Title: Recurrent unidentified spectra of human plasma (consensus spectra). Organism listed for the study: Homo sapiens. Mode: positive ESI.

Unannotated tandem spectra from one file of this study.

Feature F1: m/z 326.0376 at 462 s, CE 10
```
183.1015; I=1
244.9293; I=1
261.8921; I=1
265.0227; I=1
279.9192; I=1
284.2945; I=1
284.8913; I=1
298.9361; I=3
302.9014; I=1
302.9702; I=1
303.0847; I=5
303.1128; I=1
303.9200; I=2
304.0720; I=1
308.0271; I=1
316.9467; I=1
321.0951; I=2
326.0375; I=100
```

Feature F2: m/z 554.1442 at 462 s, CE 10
```
184.0967; I=15
214.0531; I=82
215.0565; I=4
341.0979; I=4
554.1435; I=100
```

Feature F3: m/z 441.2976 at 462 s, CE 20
```
80.9462; I=2
89.0581; I=2
121.0631; I=1
133.0844; I=3
135.0013; I=1
165.0896; I=2
209.1161; I=2
271.1530; I=2
315.1568; I=1
315.1795; I=4
441.2971; I=100
```

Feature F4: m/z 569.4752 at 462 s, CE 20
```
80.9452; I=1
407.2015; I=1
569.4744; I=100
```

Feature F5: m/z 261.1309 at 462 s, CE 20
```
237.9083; I=1
261.1308; I=100
```

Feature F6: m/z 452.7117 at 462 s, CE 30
```
62.0603; I=5
70.0654; I=62
110.0715; I=8
127.0868; I=100
128.0900; I=5
155.0817; I=42
163.1330; I=5
166.0863; I=4
173.0558; I=4
213.0872; I=6
227.1140; I=18
229.0090; I=8
288.0826; I=7
312.1553; I=5
350.1458; I=5
421.1829; I=7
439.1935; I=31
440.1959; I=5
```

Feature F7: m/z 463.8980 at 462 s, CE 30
```
70.0654; I=100
71.0688; I=4
86.0967; I=94
125.1076; I=6
149.0235; I=7
155.1181; I=6
173.1286; I=39
183.1494; I=40
184.1529; I=4
201.1236; I=22
211.1442; I=10
246.1563; I=12
458.2176; I=14
458.7191; I=5
```

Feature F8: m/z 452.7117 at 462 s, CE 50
```
70.0644; I=100
110.0706; I=37
127.0860; I=32
155.0809; I=4
185.0915; I=7
213.0865; I=14
227.1134; I=10
253.0927; I=5
```

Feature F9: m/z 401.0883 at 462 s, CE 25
```
153.1149; I=22
253.9986; I=66
268.0508; I=46
296.0454; I=62
306.8131; I=24
308.8082; I=35
309.8390; I=24
314.0556; I=23
336.8026; I=40
337.8335; I=76
342.0510; I=84
345.0981; I=38
350.8654; I=35
354.8099; I=27
355.8060; I=100
373.0930; I=34
373.8167; I=32
378.7236; I=29
```

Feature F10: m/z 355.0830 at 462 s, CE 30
```
72.0807; I=9
125.1195; I=4
153.1146; I=5
188.0004; I=5
194.0501; I=7
210.0084; I=5
221.9132; I=5
226.0037; I=5
228.0191; I=9
253.9984; I=100
255.0009; I=4
268.0503; I=20
272.0088; I=25
308.8999; I=9
309.0704; I=8
```

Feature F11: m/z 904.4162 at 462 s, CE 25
```
80.9436; I=6
155.0777; I=5
227.1103; I=19
350.1434; I=7
367.1583; I=6
421.1800; I=14
438.2322; I=7
439.1909; I=100
440.1930; I=6
466.2270; I=16
538.2597; I=18
904.4147; I=29
```

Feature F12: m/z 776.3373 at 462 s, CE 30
```
60.0450; I=18
70.0657; I=40
87.0558; I=22
145.0611; I=17
154.0503; I=17
171.0770; I=21
172.0720; I=29
187.0716; I=27
189.0874; I=94
204.0983; I=29
217.0822; I=100
242.1139; I=12
244.0928; I=13
304.1141; I=13
413.1775; I=14
414.1612; I=19
502.2255; I=53
751.3354; I=17
```

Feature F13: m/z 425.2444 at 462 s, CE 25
```
154.0862; I=23
171.1128; I=4
172.0968; I=100
173.1001; I=7
197.1286; I=6
263.1602; I=13
288.1920; I=6
391.2081; I=6
416.2394; I=4
425.2438; I=22
```

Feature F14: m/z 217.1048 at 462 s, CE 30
```
55.9345; I=2
56.9648; I=8
72.0808; I=3
84.9597; I=3
90.9716; I=3
114.9715; I=21
132.9821; I=3
147.0328; I=2
149.0122; I=3
153.9559; I=2
165.0433; I=2
172.9427; I=5
176.9719; I=5
190.9533; I=8
194.9432; I=2
194.9824; I=3
200.1280; I=8
217.1047; I=100
```

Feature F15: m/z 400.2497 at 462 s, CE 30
```
154.0863; I=100
155.0896; I=7
171.1127; I=19
172.0968; I=67
196.1445; I=7
197.1284; I=15
214.1550; I=8
215.1390; I=14
263.1601; I=12
269.1735; I=21
270.1812; I=8
290.6946; I=12
306.1916; I=10
324.1912; I=6
342.2023; I=16
367.2334; I=6
384.2607; I=6
385.2445; I=5
```

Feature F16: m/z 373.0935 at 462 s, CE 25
```
125.1200; I=30
153.1149; I=53
176.9719; I=24
250.0399; I=24
253.0395; I=39
253.9985; I=55
268.0505; I=55
281.0824; I=22
284.0328; I=19
285.0410; I=20
296.0454; I=81
308.8082; I=17
309.0769; I=16
312.0278; I=32
314.0560; I=32
327.0877; I=20
345.0981; I=100
373.0933; I=35
```

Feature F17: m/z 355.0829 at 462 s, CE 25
```
153.1149; I=4
253.9986; I=100
255.0016; I=7
268.0506; I=18
272.0091; I=17
296.0454; I=9
314.0558; I=8
332.0666; I=4
```

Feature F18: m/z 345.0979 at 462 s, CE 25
```
184.0295; I=13
201.0321; I=23
208.8832; I=21
226.8937; I=53
249.9098; I=10
250.0400; I=8
254.8882; I=8
268.0503; I=15
271.8513; I=10
280.8679; I=63
281.0820; I=9
281.8353; I=9
284.0330; I=22
285.0410; I=34
309.0773; I=11
321.8403; I=13
327.0875; I=8
345.0983; I=100
```

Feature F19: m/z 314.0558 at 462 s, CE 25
```
169.9900; I=5
188.0005; I=5
194.0502; I=6
210.0088; I=7
226.0037; I=11
228.0193; I=10
249.9101; I=6
253.9986; I=100
254.0334; I=6
255.0018; I=6
268.0506; I=34
271.0013; I=6
271.0741; I=5
272.0092; I=20
285.8676; I=5
```

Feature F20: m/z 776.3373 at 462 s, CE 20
```
172.0720; I=11
189.0872; I=23
204.0979; I=36
217.0820; I=50
244.0931; I=12
261.1193; I=28
304.1141; I=13
348.1510; I=13
502.2255; I=100
503.2289; I=17
589.2577; I=22
731.8125; I=9
732.3101; I=11
751.3366; I=31
758.8215; I=8
767.8261; I=18
768.3276; I=10
776.3356; I=47
```

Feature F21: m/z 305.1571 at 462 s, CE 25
```
84.9595; I=1
90.9764; I=1
144.9808; I=1
158.9963; I=2
162.9912; I=2
177.0070; I=3
189.0068; I=1
205.0019; I=1
210.9504; I=2
228.9609; I=1
236.9657; I=1
240.9096; I=2
241.8757; I=1
253.8804; I=3
258.8797; I=1
265.0233; I=1
287.1270; I=1
305.1569; I=100
```

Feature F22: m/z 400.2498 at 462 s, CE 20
```
154.0863; I=16
171.1130; I=5
172.0968; I=32
215.1390; I=3
263.1603; I=11
269.1732; I=11
290.6946; I=8
306.1916; I=15
306.6932; I=4
314.7049; I=14
315.2061; I=4
327.7129; I=10
342.2022; I=6
354.2261; I=6
369.7242; I=4
391.2445; I=22
391.7456; I=10
400.2496; I=100
```

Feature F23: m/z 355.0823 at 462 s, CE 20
```
153.1146; I=5
253.9983; I=100
255.0010; I=5
268.0503; I=18
272.0088; I=17
296.0452; I=24
308.8998; I=10
309.0704; I=10
314.0558; I=36
315.0608; I=4
332.0665; I=18
```

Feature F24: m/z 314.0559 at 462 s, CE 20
```
70.0651; I=10
80.9475; I=4
91.0541; I=16
149.0232; I=8
208.0426; I=5
227.0226; I=6
232.9280; I=11
248.9005; I=7
250.0388; I=5
250.9386; I=5
253.0632; I=6
253.9984; I=100
268.0503; I=23
268.9117; I=6
271.0738; I=8
272.0088; I=14
297.0527; I=13
309.0709; I=5
```

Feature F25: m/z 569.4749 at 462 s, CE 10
```
569.4744; I=100
```

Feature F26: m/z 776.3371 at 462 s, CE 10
```
148.3644; I=2
148.3860; I=2
261.1189; I=1
502.2251; I=1
776.3362; I=100
```

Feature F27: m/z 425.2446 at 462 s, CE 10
```
172.0964; I=1
425.2437; I=100
```

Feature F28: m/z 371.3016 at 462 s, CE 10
```
330.9425; I=1
353.2681; I=1
355.0710; I=1
371.3016; I=100
```

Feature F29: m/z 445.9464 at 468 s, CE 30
```
70.0283; I=6
72.0804; I=25
86.0960; I=30
88.0389; I=62
110.0709; I=100
111.0742; I=5
143.0448; I=6
156.0764; I=43
185.0554; I=53
195.0874; I=10
201.1231; I=22
203.0660; I=25
213.0979; I=26
231.0609; I=18
249.0980; I=8
267.1088; I=7
350.1567; I=14
423.6964; I=6
```

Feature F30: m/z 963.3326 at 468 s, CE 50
```
70.0288; I=27
72.0808; I=100
84.0444; I=20
87.0553; I=17
88.0393; I=15
171.0076; I=11
230.0771; I=13
237.0181; I=20
240.1342; I=19
255.0287; I=12
268.0240; I=26
269.0920; I=24
283.0236; I=14
286.0345; I=21
321.0507; I=16
323.1024; I=30
341.1127; I=17
365.0401; I=11
```

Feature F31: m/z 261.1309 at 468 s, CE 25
```
237.9083; I=1
261.1308; I=100
```

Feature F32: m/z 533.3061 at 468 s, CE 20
```
533.3056; I=100
```

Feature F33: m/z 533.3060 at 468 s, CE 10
```
533.3056; I=100
```

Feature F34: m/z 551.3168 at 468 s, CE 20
```
472.1971; I=1
551.3166; I=100
```

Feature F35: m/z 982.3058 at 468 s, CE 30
```
268.0243; I=14
269.0922; I=13
286.0347; I=38
321.0506; I=40
323.1028; I=37
341.1132; I=19
365.0405; I=34
394.0556; I=15
420.1188; I=14
437.1456; I=100
451.0769; I=25
463.1611; I=20
469.0874; I=68
486.1163; I=26
552.1730; I=44
566.1043; I=17
584.1157; I=13
649.1884; I=16
```

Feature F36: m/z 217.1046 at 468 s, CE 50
```
55.9344; I=100
56.9648; I=75
60.0443; I=6
70.0650; I=5
72.9372; I=18
84.9597; I=21
90.9477; I=22
91.0541; I=6
104.9870; I=12
108.9581; I=6
114.9715; I=39
125.9608; I=6
136.9529; I=6
153.9556; I=5
```

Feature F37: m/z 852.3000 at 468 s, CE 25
```
70.0290; I=19
72.0810; I=100
87.0555; I=18
88.0396; I=14
214.1188; I=22
230.0773; I=23
240.1344; I=71
241.0820; I=23
268.1293; I=29
312.1192; I=9
321.0720; I=8
327.0935; I=12
337.1506; I=39
354.1769; I=13
356.1086; I=14
382.1717; I=26
479.1877; I=9
497.1990; I=16
```

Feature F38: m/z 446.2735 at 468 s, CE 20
```
154.0862; I=8
171.1128; I=15
172.0968; I=28
215.1390; I=10
246.1336; I=10
336.7179; I=30
337.1968; I=6
337.2198; I=9
342.2021; I=7
352.2154; I=19
400.2497; I=33
400.7514; I=12
406.7418; I=6
415.7470; I=12
437.2681; I=75
437.7697; I=28
438.2708; I=6
446.2735; I=100
```

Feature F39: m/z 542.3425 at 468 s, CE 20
```
154.0859; I=1
171.1129; I=3
172.0968; I=4
173.0921; I=6
174.0954; I=1
189.0865; I=1
189.1232; I=1
217.0816; I=2
270.1079; I=1
299.1595; I=1
342.2023; I=3
359.2287; I=2
384.7528; I=1
448.2841; I=2
469.8057; I=1
533.3363; I=2
533.8350; I=2
542.3424; I=100
```

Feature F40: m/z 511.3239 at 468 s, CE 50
```
110.0965; I=5
153.1022; I=57
154.0862; I=100
155.0894; I=5
171.1127; I=90
172.0968; I=6
195.1604; I=7
196.1444; I=35
197.1285; I=14
213.1711; I=4
214.1550; I=4
```

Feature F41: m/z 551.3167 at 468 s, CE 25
```
472.1969; I=1
551.3166; I=100
```

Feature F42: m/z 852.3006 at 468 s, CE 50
```
55.0548; I=8
70.0293; I=30
72.0814; I=100
84.0450; I=30
87.0559; I=10
88.0399; I=14
129.1027; I=10
130.0503; I=5
136.0398; I=11
141.0663; I=4
150.0190; I=9
167.0456; I=4
169.0612; I=8
185.0562; I=4
195.0405; I=5
247.0717; I=6
```

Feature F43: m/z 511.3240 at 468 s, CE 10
```
511.3239; I=100
```

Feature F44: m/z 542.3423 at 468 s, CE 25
```
154.0861; I=10
171.1127; I=33
172.0967; I=30
173.0919; I=7
189.1233; I=5
299.1601; I=4
342.2020; I=16
359.2285; I=11
384.2604; I=3
384.7523; I=15
385.2527; I=5
448.2840; I=12
448.7853; I=6
469.8059; I=8
478.3183; I=3
533.3370; I=7
533.8349; I=7
542.3423; I=100
```

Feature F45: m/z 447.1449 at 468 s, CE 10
```
438.1376; I=1
447.1446; I=100
```

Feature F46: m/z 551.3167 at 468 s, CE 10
```
551.3166; I=100
```

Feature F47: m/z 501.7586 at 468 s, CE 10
```
86.0965; I=1
215.1390; I=1
243.1340; I=7
244.1375; I=1
314.1708; I=1
427.2552; I=1
492.7530; I=1
501.7584; I=100
```

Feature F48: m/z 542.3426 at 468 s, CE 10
```
173.0921; I=1
542.3427; I=100
```

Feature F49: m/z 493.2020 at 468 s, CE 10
```
476.1742; I=1
493.2016; I=100
```

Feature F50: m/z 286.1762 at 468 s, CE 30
```
56.9650; I=5
114.0663; I=100
241.0020; I=6
250.1551; I=5
```

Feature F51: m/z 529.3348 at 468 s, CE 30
```
154.0862; I=33
171.1128; I=100
172.0968; I=13
172.1160; I=4
197.1284; I=5
214.1550; I=6
215.1390; I=11
232.1655; I=5
281.1495; I=4
298.1761; I=13
340.2343; I=5
341.2181; I=9
342.2022; I=20
358.2448; I=19
384.2604; I=5
385.2441; I=7
402.2711; I=9
511.3239; I=7
```

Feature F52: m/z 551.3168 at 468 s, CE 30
```
154.0862; I=1
472.1970; I=1
551.3167; I=100
```

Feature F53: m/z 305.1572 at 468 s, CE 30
```
84.9593; I=3
90.9762; I=1
102.9698; I=1
144.9805; I=1
158.9963; I=2
162.9910; I=2
177.0067; I=2
191.8799; I=2
210.9504; I=2
222.8991; I=1
226.8933; I=1
228.9610; I=1
240.9097; I=2
241.8757; I=1
253.8804; I=4
287.1273; I=1
294.8733; I=1
305.1570; I=100
```

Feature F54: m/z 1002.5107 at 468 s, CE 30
```
84.0813; I=22
86.0970; I=17
129.1027; I=77
201.0875; I=5
215.1397; I=8
240.1343; I=7
242.1867; I=18
243.1342; I=53
314.1713; I=100
315.1746; I=6
341.1097; I=6
373.1720; I=8
399.2607; I=12
427.2549; I=10
442.2660; I=6
448.1678; I=6
576.2620; I=19
684.3934; I=9
```

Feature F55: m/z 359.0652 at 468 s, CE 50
```
56.9645; I=100
70.0647; I=12
74.9751; I=11
84.9594; I=15
98.9750; I=33
116.9856; I=39
134.9962; I=36
148.9753; I=12
155.0377; I=10
158.9275; I=7
176.9381; I=17
183.0327; I=19
194.9485; I=8
201.0431; I=68
202.9536; I=9
204.9329; I=13
219.0535; I=24
222.9436; I=8
```

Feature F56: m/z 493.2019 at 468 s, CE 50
```
82.0650; I=7
110.0599; I=5
110.0963; I=6
126.0912; I=5
153.1021; I=15
154.0862; I=100
155.0426; I=19
155.0895; I=8
171.1128; I=11
172.0967; I=13
196.1444; I=10
197.1285; I=17
219.1106; I=9
290.1474; I=28
333.1531; I=26
361.1488; I=7
362.1326; I=7
404.1905; I=32
```

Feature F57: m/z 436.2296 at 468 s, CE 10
```
71.0857; I=1
86.0967; I=3
113.1326; I=1
132.1021; I=12
149.0234; I=3
173.0921; I=2
233.1496; I=4
279.1590; I=2
361.6769; I=1
391.2842; I=11
392.2866; I=1
413.1338; I=1
413.2267; I=1
418.2189; I=5
418.7203; I=2
427.2242; I=6
427.7259; I=2
436.2293; I=100
```

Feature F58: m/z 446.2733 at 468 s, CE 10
```
400.2500; I=1
437.2688; I=9
437.7699; I=2
438.2711; I=1
446.2737; I=100
```

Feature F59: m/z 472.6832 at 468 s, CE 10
```
76.0395; I=100
102.0551; I=67
130.0499; I=17
187.0714; I=39
205.0819; I=57
240.1342; I=13
268.1292; I=17
382.1717; I=28
421.1706; I=8
426.6543; I=19
427.1550; I=7
435.1669; I=78
435.6683; I=33
448.1660; I=10
463.6777; I=14
464.1709; I=20
464.6730; I=7
472.6830; I=50
```

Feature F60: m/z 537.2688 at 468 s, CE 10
```
536.5053; I=1
537.2685; I=100
```

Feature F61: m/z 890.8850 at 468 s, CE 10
```
350.1536; I=1
890.8840; I=100
```

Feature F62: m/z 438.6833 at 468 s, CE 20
```
70.0641; I=8
72.0797; I=58
74.0049; I=8
104.0519; I=6
118.0853; I=78
129.1014; I=7
153.9982; I=21
177.9984; I=12
320.0730; I=6
340.0992; I=11
355.1701; I=8
378.1732; I=9
379.1807; I=6
380.1436; I=11
415.6803; I=9
422.2035; I=9
437.1523; I=13
438.6831; I=100
```

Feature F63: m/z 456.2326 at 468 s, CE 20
```
72.0809; I=7
74.0602; I=15
86.0966; I=62
102.0550; I=12
110.0714; I=8
120.0656; I=100
143.1180; I=5
171.1126; I=5
204.0865; I=5
252.1089; I=8
272.1605; I=8
274.0921; I=17
275.0952; I=5
292.1027; I=9
414.2693; I=39
415.2719; I=10
447.2269; I=12
447.7288; I=5
```

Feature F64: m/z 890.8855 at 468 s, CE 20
```
156.0730; I=4
213.0948; I=5
350.1543; I=14
351.1573; I=2
465.1819; I=3
578.2658; I=2
597.2796; I=4
597.7812; I=2
718.3431; I=3
718.8452; I=1
775.8567; I=2
776.3592; I=2
813.3505; I=1
822.3564; I=2
881.8800; I=4
882.3784; I=4
882.8763; I=2
890.8845; I=100
```

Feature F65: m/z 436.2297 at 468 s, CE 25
```
71.0858; I=5
74.0603; I=27
86.0967; I=100
100.0759; I=9
110.0714; I=6
127.0868; I=5
132.1021; I=83
145.0973; I=19
149.0235; I=18
167.0340; I=8
173.0922; I=15
189.0871; I=5
215.1391; I=6
233.1497; I=25
251.1503; I=5
267.1090; I=7
284.1606; I=7
380.1926; I=7
```

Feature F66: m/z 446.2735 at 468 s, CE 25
```
154.0862; I=69
171.1128; I=64
172.0968; I=92
215.1390; I=45
246.1336; I=40
306.1905; I=18
336.7180; I=100
337.1968; I=19
337.2197; I=31
342.2021; I=18
343.2098; I=15
352.2153; I=62
352.7168; I=20
400.2498; I=38
406.7419; I=14
437.2681; I=59
437.7697; I=22
446.2735; I=39
```

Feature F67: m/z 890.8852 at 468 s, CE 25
```
110.0673; I=30
156.0730; I=45
195.0840; I=11
213.0947; I=53
346.0852; I=19
350.1542; I=74
465.1817; I=20
578.2662; I=14
597.2796; I=36
597.7811; I=17
661.8011; I=9
718.3434; I=13
725.2725; I=8
775.8571; I=8
813.3501; I=8
881.8792; I=12
882.3770; I=12
890.8845; I=100
```

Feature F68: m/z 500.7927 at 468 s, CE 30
```
154.0862; I=4
171.1127; I=1
172.0967; I=4
197.1281; I=1
215.1387; I=1
342.2018; I=1
500.7925; I=100
```

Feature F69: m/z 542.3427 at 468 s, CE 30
```
154.0862; I=57
171.1127; I=100
172.0967; I=93
189.1234; I=15
299.1598; I=8
341.2186; I=8
342.2021; I=42
359.2287; I=25
363.2311; I=8
375.7472; I=11
384.2605; I=11
384.7523; I=51
385.2536; I=18
448.2840; I=16
469.8059; I=23
470.3065; I=9
512.3078; I=8
542.3427; I=34
```

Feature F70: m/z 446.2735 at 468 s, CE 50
```
110.0964; I=7
118.0862; I=6
153.1022; I=6
154.0862; I=100
155.0895; I=7
171.1128; I=10
172.0968; I=11
184.1206; I=5
196.1445; I=12
197.1284; I=22
215.1390; I=5
246.1335; I=5
```

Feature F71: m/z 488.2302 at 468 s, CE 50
```
70.0652; I=100
72.0808; I=5
110.0713; I=39
127.0866; I=42
154.0862; I=38
155.0815; I=6
172.0968; I=9
181.1085; I=4
185.0919; I=7
195.0763; I=6
197.1285; I=9
209.1034; I=7
213.0869; I=18
253.0929; I=6
332.1359; I=4
350.1456; I=5
```

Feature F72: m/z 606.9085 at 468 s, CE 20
```
110.0689; I=2
156.0744; I=2
213.0959; I=1
350.1555; I=2
530.2226; I=2
530.5578; I=1
561.2217; I=1
561.5559; I=1
568.5659; I=2
568.9004; I=2
600.9043; I=9
601.2376; I=9
601.5719; I=4
601.9042; I=1
606.9080; I=100
```

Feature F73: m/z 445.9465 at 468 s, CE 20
```
72.0811; I=14
86.0967; I=20
88.0396; I=100
110.0715; I=35
156.0770; I=27
185.0558; I=89
201.1235; I=13
203.0663; I=84
213.0983; I=12
231.0613; I=87
260.1604; I=17
315.1665; I=10
339.1719; I=10
346.0879; I=23
350.1573; I=13
435.5345; I=11
437.6932; I=11
441.5376; I=12
```

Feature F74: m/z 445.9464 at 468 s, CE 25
```
72.0810; I=30
86.0967; I=39
88.0395; I=100
110.0715; I=82
156.0768; I=49
185.0558; I=87
195.0877; I=7
201.1234; I=26
203.0663; I=62
213.0983; I=23
229.1183; I=10
231.0613; I=44
267.1088; I=8
339.1715; I=9
346.0879; I=12
350.1567; I=19
423.6957; I=11
437.6927; I=14
```
